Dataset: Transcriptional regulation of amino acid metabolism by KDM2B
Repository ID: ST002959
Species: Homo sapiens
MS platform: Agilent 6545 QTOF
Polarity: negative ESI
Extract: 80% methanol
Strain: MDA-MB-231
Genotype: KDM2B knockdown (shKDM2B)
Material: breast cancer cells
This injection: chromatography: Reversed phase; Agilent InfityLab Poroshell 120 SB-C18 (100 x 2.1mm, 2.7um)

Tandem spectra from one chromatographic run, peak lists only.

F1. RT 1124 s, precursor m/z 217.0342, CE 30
strong (>30%): 172.027 217.033
medium (5-30%): 86.009 87.005 143.035 144.031 171.030
weak (<5%): 174.042 199.022 200.019

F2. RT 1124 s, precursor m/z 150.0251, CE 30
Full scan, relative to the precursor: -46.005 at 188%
strong (>30%): 104.019 105.016 131.012
medium (5-30%): 130.015
weak (<5%): 92.928 103.024 129.020 139.157

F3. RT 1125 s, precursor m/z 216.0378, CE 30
strong (>30%): 171.030 216.039
medium (5-30%): 86.009 87.005 143.035 170.034 199.023
weak (<5%): 85.013 111.007 130.015 133.009 142.039 144.031 152.996 171.955 173.046 197.003 198.027

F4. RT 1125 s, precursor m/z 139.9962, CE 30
strong (>30%): 59.607 60.653 65.326 72.924 93.743 116.645

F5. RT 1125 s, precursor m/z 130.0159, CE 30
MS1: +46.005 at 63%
strong (>30%): 51.935 71.271 85.574 122.063 130.015

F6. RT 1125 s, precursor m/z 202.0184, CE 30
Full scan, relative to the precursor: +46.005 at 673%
strong (>30%): 157.015
medium (5-30%): 129.020 156.019
weak (<5%): 128.024

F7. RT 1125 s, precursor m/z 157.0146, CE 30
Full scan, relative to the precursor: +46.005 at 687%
strong (>30%): 129.020 130.015
medium (5-30%): 157.015
weak (<5%): 113.059 148.026

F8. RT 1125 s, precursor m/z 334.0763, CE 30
strong (>30%): 131.012 174.024 175.019 186.997 188.040 189.036 288.034 289.031 301.052 302.051 315.025
medium (5-30%): 54.975 68.035 113.049 115.999 130.017 144.031 145.029 159.954 201.016 294.982 316.068 317.690

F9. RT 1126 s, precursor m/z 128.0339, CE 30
strong (>30%): 71.635 128.034
medium (5-30%): 51.792 59.715 73.556 93.621

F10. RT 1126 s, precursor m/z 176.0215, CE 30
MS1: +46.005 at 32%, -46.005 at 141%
strong (>30%): 146.959
medium (5-30%): 92.994 113.001 118.965 131.015 147.963 160.976
weak (<5%): 129.998 144.031 176.021

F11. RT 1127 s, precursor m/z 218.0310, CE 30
strong (>30%): 218.031
medium (5-30%): 87.005 144.031 145.028 172.028 173.023
weak (<5%): 86.009 130.015 143.035 171.030 174.042 175.039 200.019 201.016

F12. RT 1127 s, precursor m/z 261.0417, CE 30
strong (>30%): 130.017 131.012
medium (5-30%): 129.020 217.036 218.031 243.031 244.029 261.044
weak (<5%): 216.036 219.027

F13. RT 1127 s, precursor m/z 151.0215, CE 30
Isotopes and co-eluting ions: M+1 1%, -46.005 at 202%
strong (>30%): 105.016 131.012
medium (5-30%): 104.020 130.016
weak (<5%): 106.989 132.012 146.185 151.019

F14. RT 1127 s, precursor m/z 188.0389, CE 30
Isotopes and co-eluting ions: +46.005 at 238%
strong (>30%): 100.953 141.867
medium (5-30%): 57.997 58.993 70.919 99.924 115.919 125.002 144.942 158.011 166.992 169.008 170.869

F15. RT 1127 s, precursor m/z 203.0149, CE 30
strong (>30%): 157.015 158.011
medium (5-30%): 129.020 130.017

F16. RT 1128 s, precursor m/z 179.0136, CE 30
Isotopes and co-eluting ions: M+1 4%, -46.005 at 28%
strong (>30%): 132.012 133.008
medium (5-30%): 92.994 103.001 134.873 134.986 150.953 179.013
weak (<5%): 51.070 66.077 72.054 106.015 108.026 121.028 134.028 159.043

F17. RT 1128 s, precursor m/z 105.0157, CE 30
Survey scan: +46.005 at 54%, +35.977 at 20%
strong (>30%): 51.751 64.725 75.286 77.672 80.134

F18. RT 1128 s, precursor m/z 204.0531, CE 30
strong (>30%): 158.011 159.008
medium (5-30%): 130.017 131.012 157.015
weak (<5%): 129.020

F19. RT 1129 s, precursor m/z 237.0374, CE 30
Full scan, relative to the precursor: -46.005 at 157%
strong (>30%): 218.031 219.027
medium (5-30%): 71.940 105.016 145.987 152.996 173.003 174.024 175.019 190.992 201.019 216.991 220.027
weak (<5%): 87.005 104.019 107.012 132.990 140.080 191.992 192.990

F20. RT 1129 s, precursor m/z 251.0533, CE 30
strong (>30%): 175.019 218.031 219.027 232.047 233.043
medium (5-30%): 50.056 71.961 79.956 105.016 119.031 132.942 147.007 174.022 177.024 182.988 189.034 190.992 208.008 210.999 237.021 238.922

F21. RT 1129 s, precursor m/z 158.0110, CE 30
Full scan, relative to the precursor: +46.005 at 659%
strong (>30%): 130.017 131.012
medium (5-30%): 114.987 129.020 158.011
weak (<5%): 86.009 87.005 102.987 113.002

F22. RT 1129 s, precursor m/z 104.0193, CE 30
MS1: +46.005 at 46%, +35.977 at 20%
strong (>30%): 61.678 71.618

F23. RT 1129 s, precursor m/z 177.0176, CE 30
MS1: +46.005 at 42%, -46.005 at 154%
strong (>30%): 92.994 113.001 131.014 132.012
medium (5-30%): 70.922 75.024 129.998 134.028 144.033 145.029 146.961 147.176 147.963 148.965 177.020

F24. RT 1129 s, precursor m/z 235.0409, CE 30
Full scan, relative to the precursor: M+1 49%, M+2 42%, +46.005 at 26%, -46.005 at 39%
strong (>30%): 103.000 159.008 188.039 189.036 217.033 218.031
medium (5-30%): 89.003 102.004 103.919 104.020 105.016 127.017 130.015 131.012 145.029 151.000 158.011 171.007 174.024 175.022 189.997 191.014 214.994 216.039 235.043
weak (<5%): 87.004 87.924 92.915 108.036 146.937 173.027 194.989 203.015

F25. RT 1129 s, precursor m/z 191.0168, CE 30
strong (>30%): 102.947 146.937
medium (5-30%): 58.993 105.016 130.017 191.016
weak (<5%): 87.924 103.919 111.007 129.020 131.012 133.011 145.010

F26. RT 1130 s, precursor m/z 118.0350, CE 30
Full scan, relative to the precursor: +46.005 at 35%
strong (>30%): 72.922 73.028 107.855

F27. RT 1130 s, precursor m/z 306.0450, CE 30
strong (>30%): 174.024 175.019 288.034
medium (5-30%): 130.016 131.012 145.029 173.027 244.029 245.023 261.040 262.039 263.034 287.039 289.033
weak (<5%): 129.020 144.031 218.031 219.027 232.048 243.031 259.039 306.043

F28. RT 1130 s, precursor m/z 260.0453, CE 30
strong (>30%): 129.020 130.015
medium (5-30%): 128.024 131.012 216.039 217.033 218.031 242.035 243.031 260.047

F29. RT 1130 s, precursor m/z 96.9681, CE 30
strong (>30%): 78.957
medium (5-30%): 79.956

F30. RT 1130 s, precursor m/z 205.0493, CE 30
strong (>30%): 159.008
medium (5-30%): 130.017 131.012 158.011
weak (<5%): 161.022

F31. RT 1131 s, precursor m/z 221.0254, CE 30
strong (>30%): 174.024 175.019
medium (5-30%): 89.004 92.995 131.012 145.028 176.018 185.874
weak (<5%): 103.919 113.001 119.031 130.017 144.031 173.023 191.014 203.015

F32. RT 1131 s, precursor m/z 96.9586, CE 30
strong (>30%): 78.957 96.958
weak (<5%): 71.306 79.956

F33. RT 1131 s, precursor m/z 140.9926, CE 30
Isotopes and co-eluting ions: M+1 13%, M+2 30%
strong (>30%): 63.211 64.587 69.908 71.186 75.276 83.061 93.951 101.239

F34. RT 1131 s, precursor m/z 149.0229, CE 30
strong (>30%): 50.096 63.049 64.475 72.921 95.297 127.217 144.200

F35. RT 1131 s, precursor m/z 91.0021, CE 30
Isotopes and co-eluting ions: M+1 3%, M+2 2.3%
strong (>30%): 70.960

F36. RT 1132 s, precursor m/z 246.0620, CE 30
strong (>30%): 173.027 201.022 217.033 246.063
medium (5-30%): 87.005 101.021 115.019 130.015 172.030 180.988 200.026 216.038 218.031 219.029
weak (<5%): 86.009 129.020 131.012 142.923 155.017 201.955 204.988

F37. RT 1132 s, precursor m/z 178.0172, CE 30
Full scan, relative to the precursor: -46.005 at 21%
strong (>30%): 132.012 133.008
medium (5-30%): 92.995 102.004 113.001 131.014 134.028 134.873 134.986 141.867 150.952 178.018
weak (<5%): 95.088 103.000 158.047

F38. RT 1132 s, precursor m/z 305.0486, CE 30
strong (>30%): 173.027 174.022 175.019 287.039 288.034
medium (5-30%): 130.015 131.012 145.029 243.031 244.029 261.040 262.038 286.041
weak (<5%): 129.020 144.031 217.033 218.031 220.983 258.042 259.039 260.043 305.050

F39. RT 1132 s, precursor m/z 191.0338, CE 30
strong (>30%): 102.947 146.937
medium (5-30%): 58.993 87.924 105.016 130.017
weak (<5%): 103.919 111.008 131.012 133.010 145.012 174.024

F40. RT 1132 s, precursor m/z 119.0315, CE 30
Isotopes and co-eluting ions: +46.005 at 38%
strong (>30%): 54.958 71.073 72.923 96.006
